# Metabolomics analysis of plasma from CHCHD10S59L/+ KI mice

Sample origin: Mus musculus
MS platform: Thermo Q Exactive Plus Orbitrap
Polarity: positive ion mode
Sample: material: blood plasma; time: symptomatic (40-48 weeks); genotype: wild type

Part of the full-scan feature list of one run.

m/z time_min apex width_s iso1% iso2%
728.585 1.12 5.8e5 4 - -
217.196 1.12 5.0e5 5 - -
205.196 1.12 4.8e5 4 - -
780.603 1.12 4.2e5 3 - -
381.353 1.12 4.2e5 5 - -
750.626 1.12 4.1e5 3 - -
699.537 1.12 4.0e5 2 - -
607.495 1.12 4.0e5 2 - -
231.139 1.12 3.9e5 4 - -
244.215 1.12 3.7e5 3 - -
327.217 1.12 3.5e5 3 - -
617.516 1.12 3.3e5 4 - -
339.197 1.12 3.2e5 3 - -
669.552 1.12 2.8e5 1 - -
722.609 1.12 7.9e5 3 54 54
219.211 1.12 6.5e5 5 - -
801.552 1.12 6.4e5 3 45 -
750.567 1.12 6.2e5 3 - -
283.206 1.12 2.9e5 4 - -
558.490 1.12 2.8e5 2 - -
752.584 1.13 2.3e6 3 - -
738.605 1.13 2.2e6 4 53 20
615.370 1.13 1.9e6 3 45 -
632.396 1.13 1.4e6 3 50 -
733.543 1.13 1.3e6 3 47 -
701.553 1.13 1.1e6 4 43 -
784.575 1.13 1.1e6 4 49 -
261.186 1.13 9.9e5 4 - -
203.180 1.13 8.6e5 9 - -
680.571 1.13 8.6e5 4 - -
717.548 1.13 8.4e5 4 - -
680.482 1.13 8.3e5 3 40 -
648.391 1.13 8.0e5 3 46 -
215.180 1.13 7.6e5 4 - -
661.558 1.13 7.2e5 4 - -
771.598 1.13 6.7e5 5 - -
297.186 1.13 5.8e5 5 - -
640.517 1.13 5.0e5 3 - -
633.510 1.13 4.7e5 3 - -
743.562 1.13 4.5e5 4 57 -
686.560 1.13 4.1e5 3 - -
223.133 1.13 4.0e5 4 - -
348.190 1.13 4.0e5 3 - -
554.458 1.13 3.9e5 2 - -
715.532 1.13 3.8e5 3 - -
149.060 1.13 3.6e5 6 - -
782.559 1.13 3.3e5 4 - -
793.581 1.13 3.3e5 2 - -
808.632 1.13 3.0e5 3 - -
331.191 1.13 1.7e6 5 25 -
638.339 1.13 1.7e6 3 35 -
243.211 1.13 1.4e6 5 - -
682.366 1.13 9.0e5 3 - -
205.123 1.13 9.0e5 9 - -
375.218 1.13 8.9e5 4 - -
766.563 1.13 7.0e5 4 64 -
329.176 1.13 6.1e5 3 - -
397.348 1.13 6.0e5 5 - -
666.534 1.13 5.4e5 3 - -
350.205 1.13 5.2e5 3 - -
704.571 1.13 5.1e5 3 - -
371.102 1.13 5.0e5 4 - -
313.275 1.13 4.8e5 4 - -
631.496 1.13 4.6e5 4 - -
155.086 1.13 4.4e5 4 - -
345.171 1.13 4.2e5 4 - -
667.536 1.13 4.2e5 2 - -
249.149 1.13 4.0e5 3 - -
239.128 1.13 3.7e5 2 - -
589.484 1.13 3.7e5 3 57 -
311.186 1.13 3.6e5 4 - -
313.290 1.13 3.3e5 4 - -
358.211 1.13 3.2e5 2 - -
576.468 1.13 3.0e5 2 - -
365.197 1.14 1.4e6 5 - -
353.233 1.14 9.1e5 6 - -
668.548 1.14 5.5e5 4 - -
313.181 1.14 5.3e5 5 - -
287.274 1.14 4.6e5 4 - -
185.133 1.14 4.1e5 5 - -
203.144 1.14 4.0e5 6 - -
195.102 1.14 3.9e5 4 - -
173.096 1.14 3.9e5 5 - -
275.165 1.14 3.8e5 2 - -
162.136 1.14 3.6e5 5 - -
709.544 1.14 3.3e5 2 - -
371.186 1.14 3.2e5 3 - -
295.191 1.14 2.8e5 2 - -
347.186 1.14 1.5e6 4 - -
770.594 1.14 1.4e6 4 - -
352.221 1.14 1.3e6 4 - -
419.317 1.14 1.3e6 2 30 -
753.589 1.14 1.1e6 4 - -
778.598 1.14 1.0e6 4 59 -
721.576 1.14 9.4e5 3 - -
128.062 1.14 8.5e5 8 - -
786.590 1.14 8.2e5 4 - -
792.577 1.14 5.5e5 4 - -
718.549 1.14 5.0e5 3 - -
409.311 1.14 4.9e5 7 - -
800.570 1.14 4.6e5 4 - -
183.102 1.14 4.3e5 3 - -
381.316 1.14 4.1e5 5 - -
724.538 1.14 3.9e5 3 - -
209.118 1.14 3.9e5 4 - -
219.102 1.14 3.9e5 5 - -
642.532 1.14 3.6e5 2 - -
227.128 1.14 3.4e5 3 - -
808.574 1.14 3.0e5 2 - -
114.055 1.14 2.9e5 2 - -
408.369 1.15 9.7e5 3 - -
339.290 1.15 5.8e5 5 - -
598.485 1.15 5.7e5 3 - -
735.554 1.15 5.2e5 3 - -
626.480 1.15 4.2e5 3 - -
337.274 1.15 3.5e5 4 - -
749.537 1.15 3.3e5 3 - -
584.469 1.15 3.2e5 2 - -
544.364 1.15 1.6e6 2 32 -
391.285 1.15 1.3e6 3 - -
439.322 1.15 8.0e5 3 - -
363.181 1.15 6.7e5 3 - -
409.184 1.15 5.8e5 3 - -
389.197 1.15 5.7e5 3 - -
436.400 1.15 5.4e5 3 - -
337.025 1.15 4.9e5 3 - -
465.250 1.15 4.9e5 2 - -
381.192 1.15 4.6e5 5 - -
459.342 1.15 4.4e5 2 - -
751.551 1.15 4.2e5 5 - -
181.086 1.15 4.1e5 3 - -
305.175 1.15 4.1e5 3 - -
391.343 1.15 4.0e5 3 - -
366.201 1.15 3.7e5 3 - -
662.562 1.15 2.9e5 4 - -
460.295 1.16 2.3e6 3 23 -
484.307 1.16 2.0e6 2 - -
363.312 1.16 1.4e6 3 - -
379.249 1.16 1.2e6 5 21 -
488.327 1.16 9.2e5 3 - -
513.286 1.16 8.8e5 3 - -
461.400 1.16 7.8e5 3 - -
204.088 1.16 4.4e5 3 - -
423.348 1.16 3.8e5 3 - -
123.044 1.16 3.6e5 2 - -
474.314 1.16 3.6e5 2 - -
174.112 1.16 3.5e5 2 - -
223.064 1.16 2.8e5 3 - -
551.411 1.16 2.8e5 1 - -
425.306 1.16 2.0e6 3 35 -
165.091 1.16 1.6e6 9 - -
385.348 1.16 1.6e6 6 - -
508.276 1.16 1.5e6 4 - -
129.070 1.16 1.0e6 9 - -
446.373 1.16 9.4e5 4 - -
430.289 1.16 8.1e5 2 - -
395.244 1.16 6.9e5 3 - -
201.128 1.16 6.2e5 4 - -
383.208 1.16 5.7e5 4 - -
524.250 1.16 5.3e5 3 - -
574.449 1.16 4.2e5 2 - -
233.118 1.16 4.1e5 6 - -
403.234 1.16 4.1e5 1 - -
383.234 1.16 2.2e6 2 - -
249.113 1.16 9.2e5 4 - -
112.076 1.16 4.8e5 9 - -
614.481 1.16 3.6e5 3 - -
205.159 1.16 3.3e5 3 - -
419.353 1.16 3.3e5 2 - -
115.055 1.17 1.7e6 11 - -
463.379 1.17 1.0e6 3 32 -
207.123 1.17 8.7e5 2 - -
281.248 1.17 5.5e5 2 - -
523.247 1.17 1.8e6 4 - -
321.243 1.17 1.1e6 3 - -
85.065 1.17 1.0e6 2 - -
129.091 1.17 1.0e6 4 - -
85.029 1.17 7.0e5 4 - -
201.164 1.17 6.7e5 6 - -
81.034 1.17 6.1e5 3 - -
326.233 1.17 5.9e5 4 - -
273.186 1.17 5.7e5 5 - -
447.385 1.17 4.3e5 2 - -
73.029 1.17 3.6e5 3 - -
270.171 1.18 1.9e6 2 - -
367.213 1.18 1.8e6 5 18 -
280.236 1.18 1.7e6 3 - -
104.063 1.18 1.7e6 3 - -
452.395 1.18 1.6e6 2 - -
333.170 1.18 1.5e6 4 - -
305.248 1.18 1.3e6 4 - -
217.123 1.18 1.2e6 5 - -
384.239 1.18 1.2e6 3 - -
285.222 1.18 1.2e6 3 - -
543.345 1.18 1.1e6 3 - -
187.112 1.18 9.5e5 5 - -
478.463 1.18 9.3e5 2 - -
235.133 1.18 7.9e5 4 - -
349.275 1.18 7.7e5 3 - -
365.321 1.18 7.5e5 5 - -
